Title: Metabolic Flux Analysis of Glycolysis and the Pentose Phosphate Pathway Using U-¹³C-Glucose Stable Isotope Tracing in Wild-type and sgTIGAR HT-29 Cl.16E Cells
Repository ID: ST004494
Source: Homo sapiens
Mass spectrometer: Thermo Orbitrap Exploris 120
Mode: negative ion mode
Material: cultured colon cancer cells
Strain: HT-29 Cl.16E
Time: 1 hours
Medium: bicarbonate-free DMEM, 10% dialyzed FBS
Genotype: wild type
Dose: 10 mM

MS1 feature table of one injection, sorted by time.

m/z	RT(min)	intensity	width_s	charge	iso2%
660.9827	5.86	3.1e5	2	-	-
758.9597	5.86	2.0e5	1	-	-
780.9417	5.86	1.9e5	1	-	-
318.8768	5.87	5.4e5	4	-	-
116.0256	5.87	4.8e5	3	-	-
203.0230	5.87	3.1e5	7	-	-
427.9642	5.87	2.5e5	2	-	-
196.0365	5.87	1.2e6	3	-	-
128.0354	5.87	3.3e5	5	-	-
113.0155	5.87	3.3e5	4	-	-
547.9230	5.87	2.5e5	2	-	-
449.9462	5.87	2.1e5	2	-	-
136.0243	5.87	8.6e5	5	-	-
219.0623	5.87	3.0e5	2	-	-
178.9727	5.87	2.1e5	6	-	-
165.0193	5.87	1.8e5	1	-	-
168.9894	5.88	7.0e5	3	-	-
336.8874	5.88	4.0e5	5	-	-
331.9478	5.88	2.7e5	4	-	-
445.0531	5.88	2.1e5	2	-	-
89.0244	5.89	8.1e5	1	-	-
467.0912	5.89	6.2e5	2	1	15
174.9469	5.89	2.0e5	8	-	-
149.0092	5.89	4.2e5	3	-	-
203.0674	5.89	1.9e5	2	-	-
456.8462	5.90	3.6e5	6	-	-
576.8051	5.90	2.9e5	3	-	-
121.0295	5.90	2.7e5	2	-	-
238.9104	5.90	2.2e5	7	-	-
165.0193	5.91	4.2e5	2	1	-
89.0244	5.91	7.3e5	2	-	-
134.0472	5.91	3.8e5	3	-	-
154.9656	5.91	2.7e5	4	-	-
85.0295	5.92	1.9e6	1	-	-
134.8947	5.92	4.2e5	4	-	-
116.0070	5.92	3.3e5	2	-	-
118.0144	5.92	2.1e5	1	-	-
173.0091	5.92	1.5e6	2	-	-
265.0426	5.92	1.4e6	3	-	-
175.0158	5.93	1.5e6	2	1	13
73.0205	5.93	2.6e5	2	-	-
114.0561	5.93	2.3e5	2	-	-
112.0122	5.93	8.6e5	2	-	-
87.0362	5.93	4.2e5	1	-	-
296.0565	5.93	3.9e5	2	-	-
365.5200	5.94	2.4e5	3	-	-
200.9546	5.94	2.0e5	7	-	-
128.0354	5.94	3.1e5	1	-	-
260.8924	5.94	2.8e5	7	-	-
175.0159	5.95	1.5e6	2	-	-
134.0472	5.95	4.3e5	2	-	-
134.8947	5.95	4.9e5	4	-	-
364.9607	5.96	2.6e5	6	-	-
342.8954	5.96	2.3e5	6	-	-
194.9058	5.96	6.8e5	5	-	-
282.9577	5.96	4.7e5	6	-	-
146.9660	5.96	4.2e5	4	-	-
362.0507	5.96	3.0e5	3	1	-
116.9286	5.97	4.6e5	12	-	-
134.0472	5.97	4.5e5	13	-	-
195.0331	5.97	2.9e5	3	-	-
116.0070	5.97	3.9e5	3	-	-
136.0243	5.98	8.9e5	3	-	-
467.0912	5.98	2.1e5	2	-	-
111.0088	5.98	1.7e6	2	-	-
168.9893	5.98	8.1e5	4	-	-
196.0365	5.98	7.6e5	1	-	-
567.0867	5.98	3.7e5	2	-	-
178.9727	5.98	3.3e5	11	-	-
583.0606	5.98	2.2e5	2	-	-
195.0331	5.99	5.2e5	1	-	-
113.0154	5.99	2.0e5	1	-	-
239.0166	5.99	6.3e5	5	1	13
387.1174	5.99	5.4e5	3	1	-
122.9853	5.99	5.0e5	1	-	-
120.0125	5.99	3.7e5	5	-	-
545.1048	5.99	2.6e5	9	-	-
766.1269	5.99	2.4e5	4	-	-
744.1449	5.99	2.0e5	6	-	-
203.0673	6.00	1.0e6	1	-	-
116.0071	6.00	6.7e5	7	1	-
289.0330	6.00	2.8e5	2	-	-
851.2161	6.00	2.7e5	6	-	-
219.5625	6.00	3.0e5	2	2	-
73.0407	6.00	2.1e5	2	-	-
201.0255	6.01	1.8e6	16	-	-
74.0248	6.01	1.5e6	2	-	-
145.0619	6.01	1.2e6	2	1	-
122.9853	6.01	7.1e5	1	-	-
88.0404	6.01	5.9e5	6	-	-
185.0567	6.01	5.4e5	1	-	-
194.0297	6.01	3.4e5	3	-	-
1012.2990	6.01	2.2e5	4	1	-
147.0299	6.01	2.1e5	11	-	-
453.0754	6.01	1.9e5	2	-	-
117.0104	6.01	1.4e6	8	-	-
136.0243	6.01	1.3e6	8	-	-
202.0788	6.01	8.7e5	5	-	-
72.9931	6.01	6.5e5	8	-	-
829.2339	6.01	5.0e5	5	1	-
171.0411	6.01	4.5e5	2	-	-
203.0866	6.01	4.5e5	2	-	-
118.0138	6.01	4.4e5	7	-	-
425.1459	6.01	2.6e5	5	-	-
548.1910	6.01	2.1e5	4	-	-
146.0459	6.01	2.0e5	7	-	-
168.9894	6.01	8.0e5	5	-	-
646.1678	6.01	7.5e5	5	-	-
137.0277	6.01	3.8e5	4	-	-
974.3439	6.01	3.0e5	4	1	13
159.0775	6.01	2.7e5	2	-	-
119.0171	6.01	1.9e5	6	-	-
280.0356	6.02	8.4e5	6	-	-
197.0398	6.02	8.3e5	9	-	-
813.2605	6.02	7.3e5	5	1	9
135.0186	6.02	3.6e5	7	-	-
408.0117	6.02	3.6e5	3	-	-
201.0255	6.02	1.9e6	12	-	-
128.0354	6.02	7.0e5	4	1	-
87.0087	6.02	4.5e5	10	-	-
130.0874	6.02	3.3e5	7	-	-
204.0707	6.02	3.0e5	2	-	-
996.3260	6.02	2.8e5	4	1	-
731.2567	6.02	2.3e5	4	-	-
424.9768	6.02	1.8e5	3	-	-
630.1939	6.03	1.1e6	5	1	5
791.2780	6.03	1.0e6	4	1	-
89.0244	6.03	1.0e6	9	-	-
195.0331	6.03	7.6e5	3	-	-
194.0298	6.03	3.3e5	6	-	-
668.1505	6.03	2.5e5	7	-	-
168.0384	6.03	1.8e5	4	-	-
137.0277	6.04	3.2e5	4	-	-
246.0732	6.04	3.0e5	2	-	-
154.0622	6.04	2.8e5	4	-	-
480.9821	6.04	2.8e5	3	1	-
690.2164	6.04	2.4e5	6	-	-
175.0360	6.04	2.1e5	2	-	-
562.9726	6.04	2.0e5	3	1	-
728.1711	6.05	3.2e5	6	1	-
132.0303	6.05	1.5e6	4	1	9
122.9853	6.05	5.0e5	4	-	-
712.1972	6.06	4.4e5	7	1	9
112.0517	6.06	9.3e5	16	-	-
529.1309	6.06	5.4e5	8	1	-
73.0206	6.06	2.1e5	6	-	-
111.0088	6.07	1.6e6	1	-	-
750.1530	6.07	2.7e5	7	1	-
641.0906	6.07	2.3e5	33	-	-
133.0177	6.07	2.0e5	6	-	-
154.0622	6.08	3.6e5	4	-	-
551.1130	6.08	2.3e5	5	1	-
204.9883	6.08	2.2e5	10	-	-
88.0404	6.08	3.9e5	3	-	-
114.0561	6.08	2.8e5	122	-	-
119.0171	6.09	1.9e5	5	-	-
290.0661	6.09	5.3e5	3	-	-
482.1021	6.09	2.6e5	2	1	-
131.0350	6.10	2.1e5	3	-	-
168.9894	6.12	8.1e5	4	-	-
195.0331	6.12	4.8e5	2	-	-
265.0426	6.12	1.9e6	3	-	-
259.0224	6.12	1.2e6	4	1	-
319.0436	6.12	2.5e5	2	1	-
137.0277	6.12	1.9e5	2	-	-
289.1154	6.13	2.1e5	2	-	-
115.0222	6.14	7.6e5	1	-	-
194.0298	6.14	5.9e5	1	-	-
236.9880	6.14	4.9e5	8	-	-
88.0404	6.14	2.9e5	2	-	-
349.0541	6.14	2.5e5	2	1	-
197.0399	6.14	1.8e6	1	-	-
173.0092	6.14	7.9e5	1	1	16
116.0256	6.14	7.8e5	1	-	-
516.1068	6.14	5.4e5	2	1	10
114.0189	6.14	5.1e5	1	-	-
129.0194	6.14	3.6e5	2	1	-
85.0295	6.14	3.3e5	2	-	-
174.9371	6.14	3.0e5	1	-	-
439.0963	6.14	2.8e5	4	1	16
275.0077	6.15	3.2e5	1	-	-
196.8948	6.15	2.4e5	3	-	-
363.0099	6.15	2.3e5	1	-	-
356.9898	6.15	1.9e5	1	-	-
179.8826	6.15	1.5e6	2	-	-
377.9935	6.15	8.9e5	2	-	-
134.8947	6.15	6.4e5	2	-	-
176.9169	6.16	5.3e5	2	-	-
295.8936	6.16	4.1e5	2	1	12
519.9244	6.16	2.6e5	2	-	-
236.8837	6.16	2.5e5	2	-	-
178.9505	6.16	1.9e5	1	-	-
174.9374	6.16	1.1e6	2	-	-
196.8853	6.16	1.1e6	2	-	-
168.9894	6.16	9.1e5	1	-	-
97.9595	6.16	8.6e5	2	-	-
336.8589	6.16	7.1e5	2	-	-
456.8081	6.16	6.6e5	2	-	-
617.8920	6.16	6.0e5	2	1	12
260.8395	6.16	5.3e5	2	-	-
